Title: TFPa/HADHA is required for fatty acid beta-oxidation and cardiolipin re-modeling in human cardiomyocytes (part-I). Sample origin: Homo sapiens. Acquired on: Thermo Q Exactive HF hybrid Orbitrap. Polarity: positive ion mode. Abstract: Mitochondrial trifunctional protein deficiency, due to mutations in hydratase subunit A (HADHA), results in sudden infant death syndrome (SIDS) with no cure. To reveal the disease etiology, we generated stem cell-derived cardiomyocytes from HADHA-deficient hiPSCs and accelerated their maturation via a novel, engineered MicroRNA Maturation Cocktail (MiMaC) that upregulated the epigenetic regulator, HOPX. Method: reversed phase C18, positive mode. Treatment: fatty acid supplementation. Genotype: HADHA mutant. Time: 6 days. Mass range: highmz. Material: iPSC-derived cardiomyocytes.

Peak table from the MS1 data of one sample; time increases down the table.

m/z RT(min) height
1606.3745 8.94 5.6e4
1574.3847 8.95 1.5e5
1567.8670 8.95 1.1e5
1555.4063 8.95 9.2e4
1532.4011 8.95 6.7e4
1583.9122 8.96 1.3e5
1634.8435 8.96 1.3e5
1617.3686 8.96 1.1e5
1589.8645 8.96 1.0e5
1535.9137 8.96 9.5e4
1429.9917 8.96 9.0e4
1572.8805 8.96 7.0e4
1571.3831 8.96 6.8e4
1609.3675 8.96 6.0e4
1551.3951 8.96 5.7e4
1612.8558 8.96 5.6e4
1638.8645 8.96 5.3e4
1628.8508 8.96 4.5e4
1577.8934 8.97 1.6e5
1451.0776 8.97 1.5e5
1467.2154 8.97 1.3e5
1613.8828 8.97 1.2e5
1691.7950 8.97 8.8e4
1645.8632 8.97 8.8e4
1412.9672 8.97 8.3e4
1592.8685 8.97 7.4e4
1603.3614 8.97 7.1e4
1524.9107 8.97 6.9e4
1573.3899 8.97 5.9e4
1625.8421 8.97 5.8e4
1525.4181 8.97 5.7e4
1580.8766 8.97 5.2e4
1600.3784 8.97 5.2e4
1662.3263 8.97 4.3e4
1565.1025 8.97 4.1e4
1508.4552 8.97 3.2e5
1558.4129 8.97 2.2e5
1587.3931 8.97 1.7e5
1508.9582 8.97 1.6e5
1526.4249 8.97 1.6e5
1616.8741 8.97 1.5e5
1605.8753 8.97 9.8e4
1595.8788 8.97 8.7e4
1563.3903 8.97 7.8e4
1641.8708 8.97 7.6e4
1655.8384 8.97 7.3e4
1554.9062 8.97 6.6e4
1689.8036 8.97 6.1e4
1631.3470 8.97 5.8e4
1561.8644 8.97 4.5e4
1609.8458 8.97 4.4e4
1658.3450 8.97 4.2e4
1693.3106 8.97 4.0e4
1582.3818 8.97 3.9e4
1733.7950 8.97 3.5e4
1515.4335 8.98 1.4e5
1526.9233 8.98 1.1e5
1618.8765 8.98 7.3e4
1564.8930 8.98 7.0e4
1512.4190 8.98 5.6e4
1615.3616 8.98 4.7e4
1634.3485 8.98 4.2e4
1521.0512 8.98 4.0e4
1627.3664 8.98 4.9e4
1578.4048 8.98 4.8e4
1514.9343 8.99 1.8e5
1480.0127 8.99 1.7e5
1535.9248 8.99 1.3e5
1571.9228 8.99 1.3e5
1527.4283 8.99 9.7e4
1600.4000 8.99 9.0e4
1642.8777 8.99 7.9e4
1605.3661 8.99 6.5e4
1568.4091 8.99 5.6e4
1676.8311 8.99 5.5e4
1606.8762 8.99 5.0e4
1497.4640 8.99 4.6e4
1688.8330 8.99 4.4e4
1665.8475 8.99 4.1e4
1563.0976 8.99 4.1e4
1701.8367 8.99 3.9e4
1699.8308 8.99 3.8e4
1749.7575 8.99 3.5e4
1600.9036 8.99 3.3e5
1558.9145 8.99 2.9e5
1520.4601 8.99 2.5e5
1559.4150 8.99 1.9e5
1657.8562 8.99 1.7e5
1588.3944 8.99 1.6e5
1594.4438 8.99 1.5e5
1532.4577 8.99 1.4e5
1586.8913 8.99 1.4e5
1557.9116 8.99 1.4e5
1590.4391 8.99 1.3e5
1660.8615 8.99 1.2e5
1555.9014 8.99 1.1e5
1572.4261 8.99 1.1e5
1614.8831 8.99 1.1e5
1646.8518 8.99 8.7e4
1527.9366 8.99 8.6e4
1556.4071 8.99 8.1e4
1662.8661 8.99 7.9e4
1579.8949 8.99 7.6e4
1509.4585 8.99 7.1e4
1596.8863 8.99 6.2e4
1645.3484 8.99 6.1e4
1648.3512 8.99 5.1e4
1620.8828 8.99 4.9e4
1655.3461 8.99 4.8e4
1673.8365 8.99 4.7e4
1639.3720 8.99 4.6e4
1703.8222 8.99 4.5e4
1540.4309 8.99 4.5e4
1577.1134 8.99 4.4e4
1705.8309 8.99 4.3e4
1745.8145 8.99 4.1e4
1619.3727 8.99 3.9e4
1685.3313 8.99 3.8e4
1538.4204 8.99 3.8e4
1624.3617 8.99 3.5e4
1661.3565 8.99 3.5e4
1610.3814 8.99 3.4e4
1802.7892 8.99 3.2e4
1666.8285 9.00 3.4e4
1616.3710 9.01 7.1e4
1622.8594 9.01 4.6e4
1686.8681 9.01 3.2e4
1599.9003 9.01 2.7e5
1531.4503 9.01 2.3e5
1528.9336 9.01 2.3e5
1658.8609 9.01 1.7e5
1593.4442 9.01 1.6e5
1542.4445 9.01 1.4e5
1521.4688 9.01 1.3e5
1601.4042 9.01 1.1e5
1617.8690 9.01 1.1e5
1571.4237 9.01 1.0e5
1572.9226 9.01 8.3e4
1661.8664 9.01 8.1e4
1539.9307 9.01 6.9e4
1715.8120 9.01 6.7e4
1637.8681 9.01 6.0e4
1537.4174 9.01 5.7e4
1675.8303 9.01 5.6e4
1548.4148 9.01 5.6e4
1619.8790 9.01 5.2e4
1612.8749 9.01 5.1e4
1579.9085 9.01 5.1e4
1621.8797 9.01 5.0e4
1560.9115 9.01 4.6e4
1777.7643 9.01 4.2e4
1652.8326 9.01 4.2e4
1596.4293 9.01 4.0e4
1663.3342 9.01 3.7e4
1626.3723 9.01 3.7e4
1681.8448 9.01 3.6e4
1640.9019 9.01 3.4e4
1643.3788 9.01 3.3e4
1531.9570 9.02 2.0e5
1602.9066 9.02 1.6e5
1437.9798 9.02 1.4e5
1456.0114 9.02 1.3e5
1536.9315 9.02 9.6e4
1684.8804 9.02 7.9e4
1629.3773 9.02 5.7e4
1647.3511 9.02 5.4e4
1644.8650 9.02 5.1e4
1712.8013 9.02 4.1e4
1590.8937 9.02 4.1e4
1688.3401 9.02 3.9e4
1664.8548 9.02 3.8e4
1725.8335 9.02 3.2e4
1704.3086 9.02 3.1e4
1627.9148 9.02 5.2e4
1597.3875 9.02 4.9e4
1773.7749 9.02 4.3e4
1714.8069 9.02 3.5e4
1581.9060 9.02 3.4e4
1459.9628 9.02 1.3e5
1659.3599 9.02 5.0e4
1668.8777 9.02 3.5e4
1439.9860 9.03 6.6e4
1631.3775 9.03 5.0e4
1683.8709 9.03 4.2e4
1704.8172 9.03 3.8e4
1742.8343 9.03 3.4e4
1728.8291 9.03 3.4e4
1750.7669 9.03 3.3e4
1759.7981 9.03 3.1e4
1737.7970 9.03 3.2e4
1835.7359 9.03 3.1e4
1709.7928 9.04 3.6e4
1688.8530 9.04 3.2e4
1733.7815 9.04 3.1e4
1373.9490 9.06 3.2e4
1395.9316 9.06 3.6e4
1545.9828 9.10 1.5e5
1525.9981 9.10 1.3e5
1443.9245 9.10 1.2e5
1465.9135 9.10 1.1e5
1625.9245 9.10 4.3e4
1567.9644 9.10 1.1e5
1524.8747 9.10 3.3e4
1743.8352 9.10 3.3e4
1686.8884 9.11 3.4e4
1523.8703 9.12 3.8e4
1466.9156 9.12 8.4e4
1625.9049 9.12 3.8e4
1519.0366 9.13 2.9e5
1524.9979 9.13 2.6e5
1627.9282 9.13 6.2e4
1505.0232 9.13 4.1e4
1420.0057 9.13 3.3e4
1421.9465 9.14 2.9e5
1551.8874 9.14 1.9e5
1607.8387 9.14 9.3e4
1485.8976 9.14 6.9e4
1458.4248 9.14 4.9e4
1666.8011 9.14 4.8e4
1468.4298 9.14 4.4e4
1663.8448 9.14 4.0e4
1402.9742 9.14 3.7e4
1723.7542 9.14 3.5e4
1555.9307 9.14 3.3e4
1686.8613 9.14 3.3e4
1456.4188 9.14 3.2e4
1568.9488 9.15 4.7e4
1580.3640 9.15 3.8e4
1550.8875 9.15 2.3e5
1665.7932 9.15 4.4e4
1489.4228 9.16 4.3e4
1668.7929 9.16 4.3e4
1478.9154 9.16 3.8e4
1725.7519 9.16 3.6e4
1750.7651 9.16 3.3e4
1552.8899 9.16 1.2e5
1521.3950 9.16 6.5e4
1549.8854 9.17 2.0e5
1470.4438 9.17 1.5e5
1480.9295 9.17 1.3e5
1546.4134 9.17 7.5e4
1486.9022 9.17 5.6e4
1720.8369 9.17 3.9e4
1623.3597 9.17 3.8e4
1646.3550 9.17 3.2e4
1416.9915 9.18 2.9e5
1399.9650 9.18 2.8e5
1520.0421 9.18 2.4e5
1534.4119 9.18 1.7e5
1517.4376 9.18 1.5e5
1492.4302 9.18 1.4e5
1559.9235 9.18 1.1e5
1530.4397 9.18 9.9e4
1591.8764 9.18 9.2e4
1503.4308 9.18 8.8e4
1694.8162 9.18 7.9e4
1463.9197 9.18 7.2e4
1612.8601 9.18 6.4e4
1531.9335 9.18 6.2e4
1618.3777 9.18 5.8e4
1550.3815 9.18 5.7e4
1488.9240 9.18 5.6e4
1595.3788 9.18 5.2e4
1602.3782 9.18 4.8e4
1631.3652 9.18 4.8e4
1664.8482 9.18 4.8e4
1592.3646 9.18 4.6e4
1562.3817 9.18 4.5e4
1628.8278 9.18 4.1e4
1540.9019 9.18 3.7e4
1584.3895 9.18 3.6e4
1478.4238 9.18 3.6e4
1499.4149 9.18 3.6e4
1697.8308 9.18 3.5e4
1528.0156 9.18 3.3e4
1505.4379 9.19 3.5e5
1495.4486 9.19 3.2e5
1482.9508 9.19 2.8e5
1692.8148 9.19 7.4e4
1634.3492 9.19 5.8e4
1561.9020 9.19 5.5e4
1604.3708 9.19 5.4e4
1545.0514 9.19 4.3e4
1611.3673 9.19 4.2e4
1557.3995 9.19 4.2e4
1598.8855 9.19 4.0e4
1620.8637 9.19 4.0e4
1677.3323 9.19 3.9e4
1648.3634 9.19 3.9e4
1511.4187 9.19 6.0e4
1501.9190 9.19 5.3e4
1469.4352 9.19 5.1e4
1610.8568 9.19 4.9e4
1640.8734 9.19 4.1e4
1572.3986 9.19 4.1e4
1620.3818 9.19 4.1e4
1610.3892 9.19 3.2e4
1606.8759 9.20 9.9e4
1587.9222 9.20 5.0e4
1608.3801 9.20 4.9e4
1480.4332 9.20 4.9e4
1473.4562 9.20 4.5e4
1540.3931 9.20 4.4e4
1665.8510 9.20 3.7e4
1494.4442 9.20 3.4e5
1555.9078 9.20 7.7e4
1542.9286 9.20 6.3e4
1574.3887 9.21 9.4e4
1491.4393 9.21 9.3e4
1531.9053 9.21 4.8e4
1525.9097 9.21 4.7e4
1548.9220 9.21 1.8e5
1503.9260 9.21 1.7e5
1475.0778 9.21 4.3e4
1515.4344 9.21 2.5e5
1576.3976 9.21 1.5e5
1482.4501 9.21 1.5e5
1544.4114 9.21 1.2e5
1502.9165 9.21 9.8e4
1513.4234 9.21 8.6e4
1458.0091 9.21 8.3e4
1545.9106 9.21 8.2e4
1607.8769 9.21 8.0e4
1511.0614 9.21 6.9e4
1486.9636 9.21 6.6e4
1790.2457 9.21 6.3e4
1604.9073 9.21 5.8e4
1504.9360 9.22 3.7e5
1484.9629 9.22 1.7e5
1522.9160 9.22 1.3e5
1536.4189 9.22 7.5e4
1568.8825 9.22 7.1e4
1581.8979 9.22 6.9e4
1550.4187 9.22 3.3e4
1514.0879 9.22 3.1e4
1533.9050 9.23 1.1e5
1512.4223 9.23 9.4e4
1472.4574 9.23 6.9e4
1453.0970 9.23 3.5e5
1539.0965 9.23 3.3e5
1511.9218 9.23 3.1e5
1469.2329 9.23 2.8e5
1504.4422 9.23 2.6e5
1453.2057 9.23 2.4e5
1553.1154 9.23 2.1e5
1546.9128 9.23 2.0e5
1516.4387 9.23 1.7e5
1433.9831 9.23 1.4e5
1585.9246 9.23 1.2e5
1523.4160 9.23 1.2e5
1469.2988 9.23 1.2e5
1552.9066 9.23 1.0e5
1523.9041 9.23 9.6e4
1510.4591 9.23 9.6e4
1788.2338 9.23 9.0e4
1300.9132 9.23 8.9e4
1528.9069 9.23 8.3e4
1526.9124 9.23 8.3e4
1581.3844 9.23 6.3e4
1513.0805 9.23 4.5e4
1526.0863 9.23 4.3e4
1485.9716 9.24 2.3e5
1493.4428 9.24 2.0e5
1499.0563 9.24 1.5e5
1579.9068 9.24 1.4e5
1572.8895 9.24 1.1e5
1536.9225 9.24 9.3e4
1545.4102 9.24 9.2e4
1594.8870 9.24 8.9e4
1486.4659 9.25 1.3e5
1553.4049 9.25 6.9e4
1566.4071 9.25 8.2e4
1527.4242 9.25 7.0e4
1514.4263 9.25 5.9e4
1630.8544 9.25 4.1e4
1548.4214 9.26 2.5e5
1578.4061 9.26 1.5e5
1636.8623 9.26 1.5e5
1468.8028 9.26 1.2e5
1452.7841 9.26 1.1e5
1473.7582 9.26 8.9e4
1573.3964 9.26 8.4e4
1567.9262 9.26 8.3e4
1554.9057 9.26 8.1e4
1503.4356 9.26 7.3e4
1656.8508 9.26 6.5e4
1525.0886 9.26 5.7e4
1610.8804 9.26 5.1e4
1613.8648 9.26 4.9e4
1570.8847 9.26 9.3e4
1558.4173 9.26 7.2e4
1525.4225 9.27 6.2e4
1608.3872 9.27 4.4e4
1577.3989 9.28 1.9e5
1619.8854 9.28 9.8e4
1562.8867 9.28 5.8e4
1674.8479 9.28 4.4e4
1640.8682 9.28 4.3e4
1623.3815 9.28 3.6e4
1607.8889 9.28 7.3e4
